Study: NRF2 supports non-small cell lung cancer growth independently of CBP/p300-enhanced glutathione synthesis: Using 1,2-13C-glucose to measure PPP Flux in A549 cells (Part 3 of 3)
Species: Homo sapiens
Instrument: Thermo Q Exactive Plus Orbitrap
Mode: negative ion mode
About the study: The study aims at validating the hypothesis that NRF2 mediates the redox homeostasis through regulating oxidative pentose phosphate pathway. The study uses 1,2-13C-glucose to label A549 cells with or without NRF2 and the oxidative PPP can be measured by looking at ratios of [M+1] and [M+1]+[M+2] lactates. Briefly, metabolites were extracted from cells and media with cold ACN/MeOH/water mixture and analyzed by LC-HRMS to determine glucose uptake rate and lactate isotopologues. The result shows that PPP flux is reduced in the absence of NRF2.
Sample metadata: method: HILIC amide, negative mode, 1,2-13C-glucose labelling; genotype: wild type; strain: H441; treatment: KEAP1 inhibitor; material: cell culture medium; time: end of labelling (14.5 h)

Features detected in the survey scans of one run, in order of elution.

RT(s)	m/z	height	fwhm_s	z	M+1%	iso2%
58	62.003	1.3e5	6	-	-	-
58	194.047	1.3e5	2	-	-	-
58	99.924	1.1e5	6	-	-	-
59	315.058	1.3e6	2	1	17	-
59	422.257	4.2e5	4	-	-	-
59	323.220	3.5e5	3	-	-	-
59	183.067	2.7e5	3	-	-	-
59	128.024	2.5e5	2	-	-	-
59	217.011	2.4e5	4	-	-	-
59	168.056	2.4e5	3	-	-	-
59	235.134	2.3e5	2	-	-	-
59	285.065	2.2e5	3	-	-	-
59	192.077	1.7e5	3	-	-	-
59	183.138	1.5e5	4	-	-	-
59	129.045	1.5e5	3	-	-	-
59	182.072	1.4e5	2	-	-	-
59	131.060	1.1e5	2	-	-	-
59	122.035	9.4e5	2	-	-	-
59	337.906	6.2e5	18	-	-	-
59	433.012	5.3e5	3	1	31	29
59	402.312	4.3e5	2	-	-	-
59	317.212	4.1e5	3	-	-	-
59	157.086	3.1e5	5	-	-	-
59	170.071	2.3e5	3	-	-	-
59	154.040	2.0e5	4	-	-	-
59	127.075	2.0e5	5	-	-	-
59	176.843	1.9e5	8	-	-	-
59	348.869	1.8e5	4	-	-	-
59	93.036	1.5e5	4	-	-	-
59	99.019	1.4e5	3	-	-	-
59	158.035	1.4e5	4	-	-	-
59	169.086	1.4e5	6	-	-	-
59	235.170	1.4e5	2	-	-	-
59	166.050	1.2e5	2	-	-	-
59	142.040	8.0e5	3	-	-	-
59	207.011	5.4e5	3	-	-	-
59	164.046	5.1e5	3	-	-	-
59	156.056	4.9e5	3	-	-	-
59	298.247	4.5e5	4	-	-	-
59	117.045	4.1e5	3	-	-	-
59	392.846	2.7e5	7	-	-	-
59	158.071	1.9e5	3	-	-	-
59	588.231	1.5e5	2	-	-	-
59	116.024	1.5e6	4	-	-	-
59	101.023	1.1e6	4	-	-	-
59	144.056	1.1e6	3	1	15	-
59	105.045	5.1e5	3	-	-	-
59	132.019	3.7e5	3	-	-	-
59	154.993	2.9e5	10	-	-	-
59	171.066	2.8e5	5	-	-	-
59	155.070	2.8e5	9	-	-	-
59	317.054	2.1e5	2	-	-	-
59	79.029	2.0e5	4	-	-	-
59	433.317	2.0e5	2	-	-	-
59	323.189	1.9e5	2	-	-	-
59	182.046	1.8e5	3	-	-	-
59	305.082	1.7e5	1	-	-	-
59	493.183	9.4e4	2	-	-	-
60	132.056	7.6e5	4	-	-	-
60	454.052	5.8e5	3	-	-	-
60	131.035	3.8e5	3	-	-	-
60	158.060	2.1e5	3	-	-	-
60	390.204	1.9e5	2	-	-	-
60	280.115	1.4e5	3	-	-	-
60	427.032	1.4e5	2	-	-	-
60	128.996	1.4e5	2	-	-	-
60	285.029	1.3e5	2	-	-	-
60	225.185	1.2e5	2	-	-	-
60	181.991	1.2e5	2	-	-	-
60	157.015	1.2e5	1	-	-	-
60	294.982	9.0e4	6	-	-	-
60	277.181	6.8e5	3	1	22	-
60	138.018	5.1e5	1	-	-	-
60	248.846	5.1e5	6	-	-	-
60	213.185	3.6e5	4	-	-	-
60	185.154	3.6e5	82	-	-	-
60	169.051	3.5e5	3	-	-	-
60	119.024	3.3e5	4	-	-	-
60	445.200	2.7e5	3	-	-	-
60	94.003	2.7e5	2	-	-	-
60	143.035	2.6e5	4	-	-	-
60	295.228	1.9e5	4	-	-	-
60	60.001	1.6e5	5	-	-	-
60	146.071	1.5e5	3	-	-	-
60	152.034	1.4e5	4	-	-	-
60	109.998	1.4e5	3	-	-	-
60	128.034	1.4e5	6	-	-	-
60	593.130	1.3e5	3	-	-	-
60	171.030	1.3e5	2	-	-	-
60	456.049	1.3e5	2	-	-	-
60	92.026	1.2e5	2	-	-	-
60	159.030	9.9e4	5	-	-	-
60	198.078	8.4e4	1	-	-	-
60	60.017	4.9e5	3	-	-	-
60	162.055	3.4e5	3	-	-	-
60	118.926	2.2e5	7	-	-	-
60	160.051	1.9e5	5	-	-	-
60	239.092	1.6e5	4	-	-	-
60	255.367	1.4e5	3	-	-	-
60	102.009	1.4e5	3	-	-	-
60	173.046	1.3e5	4	-	-	-
60	196.062	9.6e4	3	-	-	-
60	198.113	8.9e4	2	-	-	-
60	121.040	5.0e5	4	-	-	-
60	157.051	4.2e5	4	-	-	-
60	109.003	2.6e5	2	-	-	-
60	448.174	2.0e5	3	-	-	-
60	187.061	1.2e5	2	-	-	-
61	124.990	1.5e6	1	-	-	-
61	333.220	3.3e5	3	-	-	-
61	94.029	2.3e5	4	-	-	-
61	123.019	2.0e5	7	-	-	-
61	146.907	1.9e5	3	-	-	-
61	421.281	1.8e5	1	-	-	-
61	455.052	1.6e5	3	-	-	-
61	606.047	1.3e5	4	-	-	-
61	135.055	1.2e5	6	-	-	-
61	197.093	1.1e5	4	-	-	-
61	174.066	7.7e4	4	-	-	-
61	199.170	1.0e6	3	1	14	-
61	138.019	8.2e5	2	-	-	-
61	117.927	7.7e5	10	-	-	-
61	107.024	7.4e5	4	-	-	-
61	159.066	4.2e5	4	-	-	-
61	199.006	3.6e5	3	-	-	-
61	118.029	2.4e5	7	-	-	-
61	162.066	1.6e5	2	-	-	-
61	110.024	1.5e5	4	-	-	-
61	326.140	1.3e5	3	-	-	-
61	184.062	1.2e5	3	-	-	-
61	117.033	1.2e5	3	-	-	-
61	316.188	9.4e4	3	-	-	-
61	157.005	9.1e4	11	-	-	-
61	269.212	1.2e6	3	1	21	-
61	134.035	1.1e6	3	1	6	-
61	149.009	8.7e5	3	-	-	-
61	82.028	4.7e5	4	-	-	-
61	134.071	2.7e5	2	-	-	-
61	439.999	2.2e5	3	-	-	-
61	137.023	2.0e5	3	-	-	-
61	309.171	2.0e5	7	-	-	-
61	248.080	1.7e5	4	-	-	-
61	449.312	1.4e5	2	-	-	-
61	249.149	1.4e5	3	-	-	-
61	151.024	1.1e5	2	-	-	-
61	150.008	1.1e5	2	-	-	-
61	151.006	1.0e5	4	-	-	-
61	188.971	9.8e4	5	-	-	-
61	147.067	9.8e4	4	-	-	-
61	226.060	7.6e5	2	1	16	-
61	211.046	7.3e5	2	-	-	-
61	243.036	2.6e5	3	-	-	-
61	208.046	2.4e5	2	-	-	-
61	253.123	2.3e5	2	-	-	-
61	377.004	1.6e5	6	-	-	-
61	175.062	1.2e5	4	-	-	-
62	120.056	1.2e6	3	-	-	-
62	119.975	5.8e5	3	-	-	-
62	242.038	4.1e5	3	1	14	-
62	123.055	3.9e5	9	-	-	-
62	136.050	2.8e5	2	-	-	-
62	146.035	2.4e5	4	-	-	-
62	500.244	2.2e5	3	-	-	-
62	301.060	2.1e5	2	-	-	-
62	287.044	1.6e5	3	-	-	-
62	255.196	1.4e5	5	-	-	-
62	77.013	9.7e4	3	-	-	-
62	171.011	9.4e4	3	-	-	-
62	447.134	8.3e5	3	1	26	-
62	263.165	7.4e5	3	1	21	-
62	249.099	5.6e5	7	-	-	-
62	148.051	5.1e5	3	-	-	-
62	300.026	4.9e5	3	-	-	-
62	301.023	3.7e5	3	-	-	-
62	248.990	3.0e5	85	-	-	-
62	144.044	2.5e5	4	-	-	-
62	405.249	2.0e5	3	-	-	-
62	178.842	9.8e4	5	-	-	-
62	591.996	8.6e4	2	-	-	-
62	341.161	8.4e4	3	-	-	-
62	72.008	7.7e4	4	-	-	-
62	394.844	7.2e4	10	-	-	-
62	380.033	1.4e6	3	1	21	11
62	353.014	5.0e5	3	1	22	46
62	145.051	4.2e5	4	-	-	-
62	135.044	3.9e5	3	-	-	-
62	85.003	3.1e5	5	-	-	-
62	209.968	1.7e5	3	-	-	-
62	303.013	1.4e5	7	-	-	-
62	549.181	1.1e5	2	-	-	-
62	408.224	9.8e4	3	-	-	-
62	309.012	9.4e4	2	-	-	-
62	150.030	8.0e4	5	-	-	-
62	96.959	7.4e5	3	-	-	-
62	82.953	3.9e5	3	-	-	-
62	315.229	3.3e5	3	1	22	-
62	253.144	2.0e5	3	-	-	-
62	210.931	1.8e5	4	-	-	-
62	213.055	1.8e5	3	-	-	-
62	150.001	1.7e5	3	-	-	-
62	236.105	1.7e5	3	-	-	-
62	301.006	1.5e5	6	-	-	-
62	456.031	1.3e5	2	-	-	-
62	114.018	1.2e5	4	-	-	-
62	221.154	1.2e5	3	-	-	-
62	159.914	1.1e5	11	-	-	-
62	136.015	1.1e5	2	-	-	-
62	441.301	8.6e4	3	-	-	-
63	151.039	7.8e5	3	-	-	-
63	149.993	2.5e5	76	-	-	-
63	162.019	1.6e5	3	-	-	-
63	301.213	1.2e5	3	-	-	-
63	505.010	9.6e4	2	-	-	-
63	266.078	8.1e4	7	-	-	-
63	121.028	1.3e6	4	1	9	6
63	311.223	1.6e5	4	-	-	-
63	257.176	1.5e5	3	-	-	-
63	84.950	1.3e5	4	-	-	-
63	336.022	9.5e4	2	-	-	-
63	146.024	9.0e4	4	-	-	-
63	95.024	1.5e6	2	1	5	3
63	122.035	1.1e6	3	1	7	-
63	356.172	3.6e5	3	-	-	-
63	383.176	2.6e5	3	-	-	-
63	532.029	2.5e5	3	1	36	27
63	116.933	1.9e5	10	-	-	-
63	241.181	1.7e5	6	-	-	-
63	127.039	1.2e5	11	-	-	-
63	132.922	8.3e4	7	-	-	-
64	136.050	5.2e5	3	-	-	-
64	171.138	4.9e5	21	-	-	-
64	208.934	3.9e5	6	-	-	-
64	385.173	1.6e5	3	-	-	-
64	80.024	1.3e5	2	-	-	-
64	449.150	1.1e5	5	-	-	-
64	193.086	1.0e5	3	-	-	-
64	173.957	7.7e4	2	-	-	-
64	131.070	7.7e4	5	-	-	-
64	271.228	5.5e5	4	1	19	-
64	185.031	1.1e5	2	-	-	-
64	119.975	7.1e5	2	-	-	-
64	84.008	4.9e5	2	-	-	-
64	446.172	2.1e5	3	-	-	-
64	111.019	2.1e5	3	-	-	-
64	154.946	1.3e5	2	-	-	-
64	180.102	1.2e5	2	-	-	-
64	173.003	1.2e5	6	-	-	-
64	349.197	8.3e4	2	-	-	-
64	199.047	8.2e4	3	-	-	-
64	99.924	7.3e4	4	-	-	-
64	347.200	2.6e5	2	-	-	-
64	227.165	2.3e5	5	-	-	-
64	325.006	2.2e5	3	-	-	-
64	232.924	1.6e5	6	-	-	-
64	150.066	1.0e5	3	-	-	-
64	272.883	8.9e4	4	-	-	-
64	125.899	8.5e4	8	-	-	-
64	139.050	8.2e4	4	-	-	-
64	116.971	7.8e4	3	-	-	-
64	164.034	7.2e4	4	-	-	-
65	174.015	2.0e5	3	-	-	-
65	313.931	1.5e5	3	-	-	-
65	267.160	1.4e5	3	-	-	-
65	155.107	1.3e5	7	-	-	-
65	140.985	3.3e5	18	-	-	-
65	171.831	1.5e5	4	-	-	-
65	277.145	7.4e4	6	-	-	-
66	110.975	1.5e5	3	-	-	-
66	415.234	1.3e5	3	-	-	-
66	124.050	8.2e4	4	-	-	-
66	478.230	7.9e4	3	-	-	-
66	196.852	2.7e5	4	-	-	-
66	182.045	1.4e5	3	-	-	-
66	148.969	1.4e5	7	-	-	-
66	221.082	1.3e5	3	-	-	-
66	119.016	1.2e6	9	-	-	-
66	69.008	8.7e5	4	-	-	-
66	221.874	5.6e5	3	-	-	-
66	517.976	1.8e5	3	1	48	-
66	365.980	1.6e5	4	-	-	-
66	283.191	9.0e4	5	-	-	-
67	134.894	1.1e6	6	-	-	-
67	243.899	7.8e5	3	-	-	-
67	562.874	1.6e5	3	-	-	-
67	156.004	1.3e5	4	-	-	-
67	135.894	1.2e5	6	-	-	-
67	107.035	1.1e5	4	-	-	-
67	401.899	9.6e4	2	-	-	-
67	307.155	8.3e4	2	-	-	-
67	159.918	8.2e4	3	-	-	-
67	150.055	7.9e4	3	-	-	-
67	143.045	7.6e4	2	-	-	-
67	195.855	7.4e4	3	-	-	-
67	436.971	7.1e4	4	-	-	-
67	383.881	5.1e5	18	-	-	-
67	223.872	3.5e5	3	-	-	-
67	240.902	3.5e5	2	-	-	-
67	129.990	3.4e5	5	-	-	-
67	245.894	3.1e5	2	-	-	-
67	199.144	2.1e5	2	-	-	-
67	162.939	1.5e5	4	-	-	-
67	287.198	1.5e5	2	-	-	-
67	143.990	1.4e5	5	-	-	-
67	198.850	1.4e5	3	-	-	-
67	229.919	1.2e5	3	-	-	-
67	112.039	1.2e5	10	-	-	-
67	313.239	1.1e5	4	-	-	-
67	604.851	1.1e5	4	-	-	-
67	62.984	1.0e5	3	-	-	-
67	213.883	9.9e4	2	-	-	-
67	123.030	9.3e4	4	-	-	-
67	215.042	9.3e4	3	-	-	-
67	197.852	9.0e4	3	-	-	-
67	132.995	8.0e4	4	-	-	-
67	159.886	7.8e4	4	-	-	-
67	268.094	7.6e4	6	-	-	-
67	161.913	1.5e6	3	-	-	-
67	259.166	5.7e5	3	1	16	-
67	162.913	1.8e5	3	-	-	-
67	200.129	1.7e5	2	-	-	-
67	231.943	1.6e5	3	-	-	-
67	63.991	1.5e5	5	-	-	-
67	245.150	1.3e5	2	-	-	-
67	67.029	9.9e4	4	-	-	-
67	606.851	9.8e4	5	-	-	-
67	219.977	9.1e4	5	-	-	-
67	250.892	8.3e4	2	-	-	-
68	353.049	7.3e5	3	1	19	-
68	560.876	2.4e5	7	-	-	-
68	302.985	2.2e5	6	-	-	-
68	115.919	1.6e5	4	-	-	-
68	464.083	1.4e5	2	-	-	-
68	378.250	9.9e4	3	-	-	-
68	172.062	9.6e4	2	-	-	-
68	243.196	8.1e4	4	-	-	-
68	222.952	7.8e4	5	-	-	-
68	315.254	7.2e5	2	1	24	-
68	401.088	4.5e5	3	-	-	-
68	335.107	8.7e4	3	-	-	-
68	308.064	8.5e4	2	-	-	-
68	136.891	3.4e5	6	-	-	-
68	194.855	3.2e5	4	-	-	-
68	253.144	1.7e5	3	-	-	-
68	329.099	8.6e4	4	-	-	-
69	209.118	1.4e6	3	1	12	-
69	143.107	9.8e5	4	-	-	-
69	458.010	8.1e5	2	1	25	20
69	227.004	3.9e5	3	-	-	-
69	243.018	3.5e5	3	-	-	-
69	239.032	2.3e5	2	-	-	-
69	308.011	1.8e5	2	-	-	-
69	122.024	1.6e5	3	-	-	-
69	227.041	1.3e5	3	-	-	-
69	387.254	1.3e5	3	-	-	-
69	450.250	8.1e4	2	-	-	-
69	249.100	5.5e5	5	-	-	-
69	226.006	4.2e5	3	-	-	-
69	242.007	3.9e5	2	-	-	-
69	169.833	2.9e5	3	-	-	-
69	307.013	2.3e5	3	-	-	-
69	303.040	2.2e5	2	-	-	-
69	382.012	2.1e5	2	-	-	-
69	109.003	1.5e5	3	-	-	-
69	402.091	1.2e5	2	-	-	-
69	285.029	8.1e4	2	-	-	-
69	244.017	7.5e4	2	-	-	-
69	132.867	2.7e5	10	-	-	-
69	213.149	2.2e5	7	-	-	-
69	199.133	2.1e5	7	-	-	-
69	134.864	1.3e5	11	-	-	-
69	301.006	8.8e4	3	-	-	-
69	289.024	8.8e4	2	-	-	-
69	167.019	2.9e5	3	-	-	-
69	192.883	1.5e5	16	-	-	-
69	280.992	1.1e5	2	-	-	-
69	144.110	9.0e4	4	-	-	-
69	99.044	7.3e4	8	-	-	-
70	278.995	2.1e5	3	-	-	-
70	151.042	3.1e5	2	1	12	-
70	116.933	2.3e5	19	-	-	-
70	167.836	2.3e5	5	-	-	-
70	221.118	7.6e4	2	-	-	-
70	229.181	7.4e4	4	-	-	-
70	68.013	1.4e6	2	-	-	-
70	320.101	1.1e5	2	-	-	-
70	136.862	8.0e4	7	-	-	-
71	82.040	1.9e5	3	-	-	-
71	97.003	1.1e5	3	-	-	-
71	90.018	3.5e5	5	-	-	-
71	213.089	1.5e5	2	-	-	-
71	248.998	9.6e4	12	-	-	-
71	187.046	1.2e5	3	-	-	-
71	117.029	8.6e4	6	-	-	-
71	178.842	8.5e4	1	-	-	-
71	243.037	1.8e5	3	-	-	-
71	85.003	1.8e5	22	-	-	-
71	164.034	1.1e5	3	-	-	-
71	585.328	8.6e4	2	-	-	-
71	225.062	8.2e4	2	-	-	-
71	314.930	7.8e4	3	-	-	-
